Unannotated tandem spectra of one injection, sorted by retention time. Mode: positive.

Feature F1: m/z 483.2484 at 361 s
BEGIN PEAKS
483.249  100%
262.926  10%
481.253  10%
232.120  9%
117.096  9%
177.116  9%
127.033  9%
221.142  8%
185.119  7%
383.143  7%
365.147  7%
188.066  7%
156.073  7%
303.113  7%
164.108  7%
267.076  7%
149.042  6%
463.231  6%
190.124  6%
271.167  6%
325.170  6%
401.237  6%
END PEAKS

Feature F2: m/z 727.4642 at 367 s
BEGIN PEAKS
727.459  100%
371.158  11%
288.926  9%
226.954  9%
317.907  8%
114.854  8%
479.208  7%
241.930  7%
632.719  7%
158.965  7%
464.263  7%
329.151  7%
391.249  7%
470.303  6%
451.868  6%
221.127  6%
372.977  6%
683.824  6%
724.877  6%
199.097  6%
453.956  6%
458.198  6%
END PEAKS

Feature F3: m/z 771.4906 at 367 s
BEGIN PEAKS
771.484  100%
226.946  17%
637.228  9%
362.125  9%
294.942  8%
352.210  8%
133.985  8%
678.422  7%
210.110  7%
342.286  7%
510.792  7%
699.743  7%
492.282  6%
213.034  6%
430.904  6%
436.795  6%
435.174  6%
362.917  6%
398.900  6%
750.501  6%
END PEAKS

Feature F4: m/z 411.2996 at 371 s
BEGIN PEAKS
411.296  100%
279.276  12%
389.854  12%
393.335  11%
408.296  10%
156.110  10%
189.020  10%
97.104  9%
372.168  9%
190.116  9%
361.297  9%
145.106  9%
189.138  9%
369.056  9%
409.242  9%
243.040  9%
362.164  9%
370.292  8%
393.169  8%
141.151  8%
265.141  8%
371.156  8%
END PEAKS

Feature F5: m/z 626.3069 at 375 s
BEGIN PEAKS
626.304  100%
624.471  11%
507.155  10%
521.813  9%
424.894  9%
241.138  8%
351.901  8%
428.816  7%
537.256  7%
623.378  7%
181.058  7%
419.186  7%
533.862  7%
311.184  7%
449.308  7%
532.855  7%
591.385  7%
253.114  6%
288.930  6%
312.157  6%
316.911  6%
371.161  6%
END PEAKS

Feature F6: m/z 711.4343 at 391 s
BEGIN PEAKS
711.426  100%
289.198  10%
513.798  10%
707.469  10%
505.866  10%
650.781  10%
437.158  10%
564.839  10%
233.943  9%
692.279  9%
226.948  9%
279.117  8%
510.259  8%
579.262  8%
158.970  8%
385.180  8%
664.798  8%
608.777  8%
616.071  8%
277.228  8%
356.291  8%
645.420  8%
END PEAKS

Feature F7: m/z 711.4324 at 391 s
BEGIN PEAKS
711.424  100%
217.121  9%
519.325  9%
385.195  8%
158.960  7%
193.083  7%
124.988  7%
350.301  7%
709.430  7%
190.119  7%
250.969  7%
523.301  7%
596.940  7%
153.059  7%
154.985  7%
169.096  7%
437.311  6%
594.327  6%
479.372  6%
148.089  6%
347.431  6%
552.845  6%
END PEAKS

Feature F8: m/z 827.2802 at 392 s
BEGIN PEAKS
735.230  100%
679.144  98%
457.313  94%
265.144  90%
493.170  90%
226.951  84%
571.855  84%
646.343  84%
713.368  84%
52.903  81%
261.243  81%
573.177  79%
385.140  78%
438.315  78%
660.329  78%
194.985  73%
808.495  71%
563.202  70%
202.031  68%
465.783  68%
690.236  68%
731.397  68%
END PEAKS

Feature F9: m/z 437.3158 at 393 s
BEGIN PEAKS
437.313  100%
166.095  7%
191.182  7%
388.373  7%
434.751  6%
351.897  6%
379.183  6%
389.688  5%
402.334  5%
253.919  5%
433.254  5%
387.229  5%
353.115  5%
372.873  5%
392.991  5%
394.113  5%
403.033  5%
415.182  5%
266.059  5%
379.156  5%
383.131  5%
195.121  4%
END PEAKS

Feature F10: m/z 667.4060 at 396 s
BEGIN PEAKS
667.400  100%
270.309  11%
665.423  10%
664.447  9%
439.320  7%
626.338  7%
601.388  7%
190.122  7%
312.917  7%
385.804  7%
507.277  7%
521.263  6%
554.325  6%
558.442  6%
257.098  6%
244.006  6%
346.230  6%
579.333  6%
536.279  6%
636.395  6%
261.221  5%
271.321  5%
END PEAKS

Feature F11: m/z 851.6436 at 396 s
BEGIN PEAKS
437.314  100%
438.317  19%
439.317  12%
134.093  6%
605.431  4%
848.416  4%
437.428  4%
175.101  4%
491.157  4%
524.326  4%
812.684  4%
284.106  4%
552.817  4%
553.819  3%
682.260  3%
440.388  3%
706.801  3%
737.688  3%
484.160  3%
107.968  3%
177.127  3%
441.211  3%
END PEAKS

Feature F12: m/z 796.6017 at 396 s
BEGIN PEAKS
437.311  100%
438.316  29%
382.274  13%
384.285  11%
439.327  8%
382.329  6%
749.023  5%
383.280  5%
161.093  5%
248.020  5%
112.110  5%
289.936  5%
387.190  5%
524.818  5%
758.317  5%
345.224  5%
538.812  5%
375.256  4%
689.390  4%
341.209  4%
437.133  4%
485.234  4%
END PEAKS

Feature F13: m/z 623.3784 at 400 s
BEGIN PEAKS
623.378  100%
620.908  11%
423.416  8%
293.225  6%
531.253  6%
459.447  5%
563.348  5%
135.112  5%
421.916  5%
350.893  5%
621.408  5%
389.177  5%
155.042  5%
167.109  5%
242.925  5%
618.418  5%
110.036  5%
362.967  5%
177.116  4%
598.390  4%
355.220  4%
603.410  4%
END PEAKS

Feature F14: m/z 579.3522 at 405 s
BEGIN PEAKS
579.348  100%
549.709  10%
467.218  9%
162.056  9%
147.088  9%
519.256  9%
140.039  8%
243.151  8%
523.282  8%
546.363  8%
266.078  8%
504.291  8%
312.252  7%
565.381  7%
236.999  7%
282.916  7%
213.078  7%
577.561  7%
408.175  7%
487.762  7%
161.027  6%
388.310  6%
END PEAKS

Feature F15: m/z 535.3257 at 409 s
BEGIN PEAKS
535.321  100%
142.946  10%
482.768  9%
533.310  8%
226.942  8%
301.116  8%
533.363  8%
532.371  7%
315.139  7%
349.173  7%
216.916  7%
475.313  7%
496.349  7%
285.123  7%
363.202  7%
471.349  7%
184.070  7%
479.089  7%
471.293  7%
END PEAKS

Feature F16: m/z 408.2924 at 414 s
BEGIN PEAKS
408.291  100%
271.160  14%
155.986  11%
198.152  10%
189.149  10%
158.968  10%
332.261  10%
405.234  10%
286.129  10%
344.297  10%
367.665  10%
278.077  9%
405.150  9%
346.209  9%
220.936  9%
272.163  9%
339.150  9%
256.929  8%
292.119  8%
324.181  8%
308.151  8%
371.162  8%
END PEAKS

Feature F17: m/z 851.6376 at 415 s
BEGIN PEAKS
437.313  100%
438.312  26%
439.316  13%
451.137  7%
439.374  6%
771.435  6%
223.142  6%
372.236  5%
437.399  5%
173.027  5%
627.301  5%
151.110  4%
424.911  4%
643.308  4%
508.856  4%
726.965  4%
256.259  4%
843.867  4%
181.128  4%
198.107  4%
466.523  4%
796.500  4%
END PEAKS

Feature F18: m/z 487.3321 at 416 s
BEGIN PEAKS
487.329  100%
485.790  13%
165.132  9%
485.250  7%
481.398  7%
201.114  7%
480.307  7%
435.259  7%
485.293  6%
406.181  6%
158.053  6%
259.151  6%
308.966  6%
247.200  6%
471.787  6%
263.201  5%
319.013  5%
411.166  5%
149.096  5%
455.343  5%
245.192  5%
298.877  5%
END PEAKS

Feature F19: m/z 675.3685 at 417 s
BEGIN PEAKS
349.177  100%
350.183  30%
348.287  15%
671.398  13%
351.185  12%
190.122  10%
671.950  8%
351.215  8%
551.261  8%
611.688  8%
294.905  8%
656.434  8%
479.343  7%
302.030  7%
192.934  7%
407.156  7%
595.406  7%
570.145  7%
672.435  7%
368.212  7%
468.938  7%
671.436  7%
END PEAKS

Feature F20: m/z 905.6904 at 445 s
BEGIN PEAKS
489.343  100%
439.328  67%
490.347  41%
440.339  23%
416.811  11%
664.852  10%
301.130  9%
546.206  8%
706.774  8%
418.868  8%
248.164  8%
352.891  7%
639.808  7%
828.138  7%
372.155  7%
562.461  7%
158.962  7%
439.372  7%
784.228  7%
860.230  7%
844.524  6%
465.315  6%
END PEAKS

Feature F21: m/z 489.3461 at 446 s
BEGIN PEAKS
489.346  100%
190.120  34%
189.137  19%
487.366  14%
175.164  13%
277.141  12%
388.055  12%
178.092  11%
309.932  10%
163.110  10%
434.212  10%
283.211  9%
173.124  9%
281.272  9%
267.206  9%
105.078  9%
153.147  8%
306.689  8%
397.074  8%
440.844  8%
105.062  8%
192.038  8%
END PEAKS

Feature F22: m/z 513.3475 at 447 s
BEGIN PEAKS
513.346  100%
511.359  2%
479.966  2%
182.120  2%
380.332  2%
147.120  2%
511.275  2%
475.290  2%
493.180  2%
214.140  2%
320.665  2%
313.171  2%
427.466  2%
311.293  2%
333.216  2%
375.195  2%
510.425  2%
240.966  2%
200.121  2%
306.985  2%
469.455  1%
481.760  1%
END PEAKS

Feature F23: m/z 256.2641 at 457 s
BEGIN PEAKS
256.263  100%
193.830  3%
213.904  3%
160.906  3%
195.177  3%
192.967  3%
211.136  3%
223.020  3%
241.275  3%
214.909  3%
197.925  3%
136.176  2%
254.208  2%
179.042  2%
189.170  2%
187.167  2%
254.154  2%
END PEAKS

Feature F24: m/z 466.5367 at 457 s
BEGIN PEAKS
466.535  100%
463.276  15%
404.741  14%
265.955  13%
387.221  12%
312.287  12%
369.836  12%
444.214  10%
445.851  10%
408.385  10%
207.035  10%
283.724  10%
464.303  9%
225.060  9%
357.712  9%
295.199  9%
368.337  9%
246.859  9%
226.948  8%
242.277  8%
351.218  8%
243.121  8%
END PEAKS

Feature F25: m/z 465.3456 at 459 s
BEGIN PEAKS
465.345  100%
463.298  10%
242.280  9%
282.077  7%
426.179  7%
461.241  7%
299.082  6%
319.877  6%
372.912  6%
173.063  6%
191.034  6%
350.998  6%
433.404  6%
353.029  6%
445.956  6%
253.213  5%
426.228  5%
161.093  5%
END PEAKS

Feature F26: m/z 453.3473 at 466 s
BEGIN PEAKS
453.343  100%
450.309  15%
413.747  9%
295.182  8%
397.252  8%
451.737  8%
383.712  8%
237.990  8%
431.024  8%
451.319  8%
259.952  7%
228.110  7%
250.944  7%
290.244  7%
419.235  7%
143.001  6%
197.136  6%
296.949  6%
261.102  6%
335.195  6%
373.296  6%
90.975  6%
END PEAKS

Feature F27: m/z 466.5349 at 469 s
BEGIN PEAKS
466.533  100%
463.277  16%
463.780  13%
306.912  11%
184.086  9%
262.929  9%
236.103  9%
464.273  9%
383.334  8%
463.308  8%
255.053  8%
123.040  7%
356.073  7%
150.890  7%
195.102  7%
283.174  7%
409.270  7%
424.213  6%
226.946  6%
448.398  6%
425.202  6%
END PEAKS

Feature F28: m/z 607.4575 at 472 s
BEGIN PEAKS
607.453  100%
605.394  15%
392.873  12%
527.132  10%
360.888  10%
159.121  10%
554.310  10%
161.115  9%
529.639  9%
175.135  9%
210.050  9%
325.091  9%
589.337  9%
604.452  9%
327.169  9%
298.147  8%
490.328  8%
175.064  8%
401.313  8%
502.317  8%
570.334  8%
293.184  8%
END PEAKS

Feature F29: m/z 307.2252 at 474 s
BEGIN PEAKS
307.226  100%
305.156  44%
265.138  6%
281.265  5%
156.087  5%
297.137  5%
305.248  5%
99.039  5%
241.111  5%
260.242  5%
289.936  5%
259.236  4%
267.216  4%
272.223  4%
224.941  4%
287.113  4%
305.115  4%
264.234  3%
283.147  3%
258.936  3%
289.181  3%
149.130  3%
END PEAKS

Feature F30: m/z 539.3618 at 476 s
BEGIN PEAKS
539.358  100%
537.230  6%
302.154  5%
349.185  5%
143.953  4%
394.417  4%
523.427  4%
184.892  4%
227.101  4%
524.422  4%
175.128  4%
476.779  4%
228.143  4%
482.253  4%
272.811  4%
371.230  4%
450.786  4%
536.620  4%
281.235  4%
483.723  4%
507.807  4%
336.924  4%
END PEAKS

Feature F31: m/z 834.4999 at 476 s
BEGIN PEAKS
834.499  100%
735.420  14%
281.987  13%
456.250  12%
524.281  11%
698.839  10%
751.498  10%
764.496  10%
173.082  10%
282.953  10%
307.868  10%
348.910  10%
644.873  9%
831.545  9%
257.114  9%
553.885  9%
623.403  9%
376.850  8%
372.167  8%
438.336  8%
708.376  8%
733.774  8%
END PEAKS

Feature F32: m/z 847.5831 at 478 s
BEGIN PEAKS
847.585  100%
615.458  20%
255.114  16%
226.950  11%
843.525  10%
845.523  10%
753.306  10%
499.211  9%
804.337  9%
243.931  9%
373.904  8%
617.451  8%
733.801  8%
398.869  8%
769.374  8%
270.974  7%
453.351  7%
476.219  7%
721.448  7%
742.420  7%
539.275  7%
780.166  7%
END PEAKS

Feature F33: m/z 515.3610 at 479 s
BEGIN PEAKS
515.360  100%
362.929  12%
331.144  11%
481.372  11%
303.206  9%
475.841  9%
151.039  9%
248.158  9%
270.973  7%
455.251  7%
158.993  7%
512.828  7%
272.121  7%
463.732  7%
313.016  7%
513.394  7%
221.157  6%
264.920  6%
375.329  6%
243.944  6%
END PEAKS

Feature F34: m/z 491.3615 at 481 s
BEGIN PEAKS
491.359  100%
190.120  32%
122.096  13%
235.883  9%
267.164  9%
196.134  9%
107.087  7%
105.071  7%
448.305  7%
191.124  7%
123.087  7%
358.171  7%
163.112  7%
171.118  7%
207.153  7%
287.241  7%
448.165  7%
483.088  7%
445.141  6%
133.102  6%
189.138  6%
443.078  6%
END PEAKS

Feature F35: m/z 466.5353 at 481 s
BEGIN PEAKS
466.532  100%
464.310  14%
464.422  12%
445.738  10%
375.850  10%
437.232  9%
190.118  8%
191.122  8%
177.124  8%
463.278  8%
458.441  8%
463.783  7%
189.129  7%
242.286  7%
109.101  6%
428.223  6%
243.280  6%
259.904  6%
239.198  6%
464.280  6%
268.290  6%
207.148  5%
END PEAKS

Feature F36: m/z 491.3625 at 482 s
BEGIN PEAKS
491.362  100%
190.121  12%
479.940  10%
288.923  6%
191.122  5%
480.438  5%
489.305  5%
372.293  5%
208.159  5%
105.076  4%
420.899  4%
395.248  4%
220.947  4%
268.959  3%
199.142  3%
478.384  3%
200.975  3%
320.169  3%
170.110  3%
235.104  3%
189.140  3%
287.234  3%
END PEAKS

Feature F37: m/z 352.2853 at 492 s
BEGIN PEAKS
267.231  100%
352.284  72%
268.231  29%
350.184  12%
91.056  9%
322.874  8%
150.033  7%
329.062  7%
350.309  7%
262.942  7%
111.047  6%
229.140  6%
128.890  6%
331.301  6%
95.084  6%
328.910  6%
109.103  6%
266.839  5%
269.244  5%
END PEAKS

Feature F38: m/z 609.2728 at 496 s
BEGIN PEAKS
609.274  100%
559.225  14%
522.258  10%
531.236  9%
607.360  9%
606.314  9%
532.243  9%
503.244  8%
560.230  7%
476.221  7%
606.370  7%
404.914  7%
550.267  7%
607.500  7%
592.250  7%
533.244  6%
429.374  6%
411.379  6%
430.236  6%
477.230  6%
184.130  6%
265.973  6%
END PEAKS

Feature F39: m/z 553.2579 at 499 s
BEGIN PEAKS
553.254  100%
551.363  14%
551.470  8%
357.772  7%
381.890  6%
510.280  6%
161.128  6%
349.895  6%
353.228  5%
516.702  5%
179.069  5%
419.188  5%
483.241  5%
216.922  5%
227.963  5%
453.982  5%
534.455  5%
188.102  5%
415.231  5%
539.265  5%
268.134  5%
299.937  5%
END PEAKS

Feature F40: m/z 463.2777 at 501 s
BEGIN PEAKS
463.278  100%
454.258  32%
423.263  30%
217.145  30%
131.069  29%
173.074  29%
384.301  29%
392.148  27%
351.853  27%
375.195  26%
419.423  26%
453.360  26%
209.163  25%
331.250  24%
412.809  24%
435.213  24%
357.152  22%
254.977  21%
265.044  21%
289.137  21%
375.249  21%
END PEAKS

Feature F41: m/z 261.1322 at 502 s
BEGIN PEAKS
261.130  100%
258.279  7%
210.945  5%
216.157  5%
220.935  5%
149.137  5%
237.107  5%
187.055  4%
251.193  4%
259.113  4%
201.028  4%
259.281  4%
109.005  4%
141.052  4%
233.219  4%
134.996  4%
140.105  4%
201.082  4%
201.938  4%
212.863  3%
259.086  3%
END PEAKS

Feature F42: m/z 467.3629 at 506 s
BEGIN PEAKS
467.361  100%
464.307  2%
242.285  2%
298.769  1%
463.402  1%
207.090  1%
465.234  1%
191.166  1%
214.252  1%
428.302  1%
181.023  1%
226.954  1%
227.080  1%
126.054  1%
316.218  1%
436.704  1%
455.833  1%
357.336  1%
407.051  1%
243.282  1%
385.890  1%
465.448  1%
END PEAKS

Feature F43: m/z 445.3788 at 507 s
BEGIN PEAKS
445.378  100%
190.122  42%
189.136  18%
324.296  11%
351.196  8%
443.332  8%
341.863  7%
105.069  7%
122.093  7%
200.983  7%
325.307  6%
306.887  6%
443.307  6%
186.922  6%
353.160  6%
191.122  5%
190.168  5%
207.147  5%
424.238  5%
214.096  5%
287.238  5%
201.003  5%
END PEAKS

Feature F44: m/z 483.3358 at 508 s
BEGIN PEAKS
483.334  100%
481.261  25%
475.302  8%
440.802  6%
466.428  6%
399.783  6%
268.307  6%
287.143  6%
209.036  5%
415.993  5%
228.273  5%
476.236  5%
481.343  5%
203.116  5%
480.558  3%
END PEAKS

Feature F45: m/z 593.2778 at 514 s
BEGIN PEAKS
593.272  100%
533.249  13%
534.258  12%
535.257  10%
461.234  10%
492.233  9%
591.400  7%
315.665  7%
231.174  7%
505.224  7%
590.390  7%
460.228  7%
525.282  7%
561.488  6%
333.215  6%
574.472  6%
574.413  6%
121.101  5%
226.960  5%
360.181  5%
465.778  5%
526.283  5%
END PEAKS

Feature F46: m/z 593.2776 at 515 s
BEGIN PEAKS
593.273  100%
533.261  19%
447.215  7%
525.286  6%
565.280  6%
577.974  6%
576.487  5%
134.098  5%
534.255  5%
550.256  5%
461.233  5%
550.317  5%
219.132  5%
395.327  5%
393.126  4%
408.192  4%
460.238  4%
591.226  4%
311.268  4%
412.171  4%
217.124  4%
225.219  4%
END PEAKS

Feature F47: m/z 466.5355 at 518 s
BEGIN PEAKS
466.534  100%
463.304  6%
464.312  4%
463.774  4%
449.371  3%
243.288  2%
374.293  2%
146.131  2%
433.445  2%
434.759  2%
351.673  2%
433.296  2%
157.099  2%
464.753  2%
240.246  2%
283.938  2%
405.402  2%
184.889  2%
441.261  2%
123.115  2%
401.209  2%
440.234  2%
END PEAKS

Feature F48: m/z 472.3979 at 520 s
BEGIN PEAKS
190.123  100%
472.397  70%
189.137  57%
191.125  21%
105.069  21%
470.213  12%
205.095  11%
207.150  10%
350.303  10%
351.296  10%
106.072  10%
229.013  10%
470.502  10%
268.959  10%
441.265  10%
455.335  10%
396.193  9%
374.963  9%
469.552  9%
122.096  9%
452.177  9%
453.320  8%
END PEAKS

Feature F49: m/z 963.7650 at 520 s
BEGIN PEAKS
493.376  100%
494.378  43%
495.382  11%
156.986  3%
270.977  3%
730.413  3%
385.878  3%
603.503  3%
314.270  3%
484.142  3%
589.484  3%
371.084  2%
187.041  2%
311.296  2%
753.807  2%
317.166  2%
300.195  2%
494.039  2%
494.580  2%
223.204  2%
735.661  2%
922.022  2%
END PEAKS

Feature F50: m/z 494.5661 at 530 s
BEGIN PEAKS
494.563  100%
288.920  33%
226.950  20%
492.536  14%
427.388  12%
303.106  11%
338.812  11%
239.143  10%
491.288  10%
492.420  10%
463.282  9%
168.076  9%
201.048  9%
265.962  9%
318.871  9%
362.922  9%
357.313  9%
181.125  8%
252.232  8%
460.280  8%
163.059  8%
453.262  8%
END PEAKS

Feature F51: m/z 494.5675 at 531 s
BEGIN PEAKS
494.563  100%
492.539  13%
385.226  12%
242.277  9%
267.059  9%
261.874  9%
319.105  9%
151.007  8%
341.918  8%
279.166  8%
449.751  8%
362.963  8%
408.944  7%
409.053  7%
275.206  7%
425.793  7%
437.228  7%
492.283  7%
488.835  6%
362.796  6%
378.815  6%
462.777  6%
END PEAKS

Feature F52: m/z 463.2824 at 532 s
BEGIN PEAKS
460.327  100%
393.197  84%
242.280  82%
327.932  71%
433.006  65%
461.399  58%
152.075  54%
362.929  51%
134.093  49%
395.319  49%
461.155  48%
89.120  46%
208.154  46%
260.896  46%
460.374  46%
284.086  44%
148.955  43%
207.027  42%
281.038  42%
363.953  42%
395.217  42%
445.318  41%
END PEAKS

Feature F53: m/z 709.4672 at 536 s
BEGIN PEAKS
709.463  100%
305.209  6%
667.413  4%
371.227  4%
215.137  4%
397.324  4%
127.078  4%
508.187  4%
293.137  3%
528.312  3%
245.198  3%
693.482  3%
362.914  3%
408.252  3%
220.075  3%
231.172  3%
212.144  3%
84.034  3%
264.195  3%
669.268  3%
571.393  3%
572.398  3%
END PEAKS

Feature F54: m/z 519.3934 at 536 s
BEGIN PEAKS
519.394  100%
270.316  48%
517.357  45%
282.284  40%
318.863  32%
206.123  31%
299.193  30%
460.212  30%
504.305  30%
226.949  28%
477.222  28%
261.160  27%
386.955  26%
456.130  26%
245.111  26%
490.496  25%
371.154  24%
452.347  24%
513.031  24%
210.102  23%
427.482  23%
506.452  23%
END PEAKS

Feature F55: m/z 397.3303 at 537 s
BEGIN PEAKS
397.327  100%
181.056  8%
105.068  7%
195.093  7%
151.076  7%
190.127  6%
395.335  6%
129.991  6%
327.230  6%
248.086  6%
262.919  5%
395.209  5%
129.089  5%
141.958  5%
283.178  5%
END PEAKS

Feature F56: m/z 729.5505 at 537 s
BEGIN PEAKS
729.549  100%
727.463  38%
710.332  33%
634.324  21%
502.237  18%
501.225  17%
711.335  16%
651.325  16%
650.324  11%
503.255  10%
141.092  9%
591.855  9%
635.304  9%
288.193  9%
712.343  9%
624.347  8%
622.316  8%
447.256  8%
592.795  8%
181.039  8%
594.358  7%
597.334  7%
END PEAKS

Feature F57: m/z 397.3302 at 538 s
BEGIN PEAKS
397.330  100%
155.104  6%
133.086  6%
188.938  5%
352.319  5%
239.876  5%
327.216  5%
199.075  5%
149.132  5%
209.114  5%
259.939  5%
337.184  5%
395.222  5%
395.311  5%
156.135  4%
394.433  4%
189.088  4%
212.025  4%
272.082  4%
273.203  4%
345.361  4%
395.754  4%
END PEAKS

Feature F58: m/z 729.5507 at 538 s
BEGIN PEAKS
729.546  100%
727.459  67%
710.340  38%
711.332  33%
652.324  17%
712.474  14%
635.322  14%
158.968  13%
702.796  12%
551.204  11%
627.340  11%
226.965  11%
529.246  11%
570.134  11%
357.208  11%
518.051  10%
207.018  10%
477.305  10%
659.072  10%
422.264  10%
430.909  10%
548.385  10%
END PEAKS

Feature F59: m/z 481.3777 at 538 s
BEGIN PEAKS
481.374  100%
479.447  10%
169.959  8%
250.197  7%
370.912  7%
418.314  7%
435.220  7%
307.271  6%
479.347  6%
258.280  6%
479.207  6%
394.109  6%
464.444  6%
476.962  6%
153.086  5%
291.235  5%
478.295  5%
181.128  5%
422.285  5%
362.956  5%
286.975  5%
464.520  5%
END PEAKS

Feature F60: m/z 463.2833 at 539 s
BEGIN PEAKS
463.279  100%
393.975  47%
461.402  43%
461.066  33%
190.146  31%
297.220  31%
379.129  30%
348.984  29%
393.214  28%
432.203  28%
186.982  27%
190.113  27%
277.078  27%
461.290  23%
END PEAKS

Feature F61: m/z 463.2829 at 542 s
BEGIN PEAKS
423.827  100%
341.256  96%
368.157  96%
129.972  95%
393.216  84%
457.286  82%
214.253  78%
440.216  75%
448.784  71%
398.911  69%
461.347  69%
235.207  67%
158.960  64%
273.235  64%
END PEAKS

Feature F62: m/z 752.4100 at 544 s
BEGIN PEAKS
709.376  100%
711.381  82%
710.383  80%
712.386  33%
693.346  22%
713.383  13%
287.919  10%
664.287  10%
468.251  10%
750.400  10%
695.339  9%
750.495  9%
547.164  8%
695.387  8%
709.733  8%
204.153  8%
159.098  8%
725.574  8%
158.962  7%
387.220  7%
653.304  7%
362.917  7%
END PEAKS

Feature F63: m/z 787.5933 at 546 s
BEGIN PEAKS
787.591  100%
785.476  19%
265.960  12%
93.069  11%
775.347  10%
251.193  10%
662.110  9%
157.106  9%
337.893  9%
324.087  9%
716.799  8%
400.245  8%
525.334  8%
325.235  8%
357.174  8%
482.314  8%
511.319  8%
553.369  8%
668.460  8%
129.984  8%
487.332  8%
608.496  8%
END PEAKS

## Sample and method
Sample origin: Cyanobacteria
Instrument: maXis
Preparation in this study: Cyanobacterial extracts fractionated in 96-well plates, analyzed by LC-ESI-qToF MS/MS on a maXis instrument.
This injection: method: LC-ESI-qToF MS/MS, maXis
Data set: Cyanobacteria
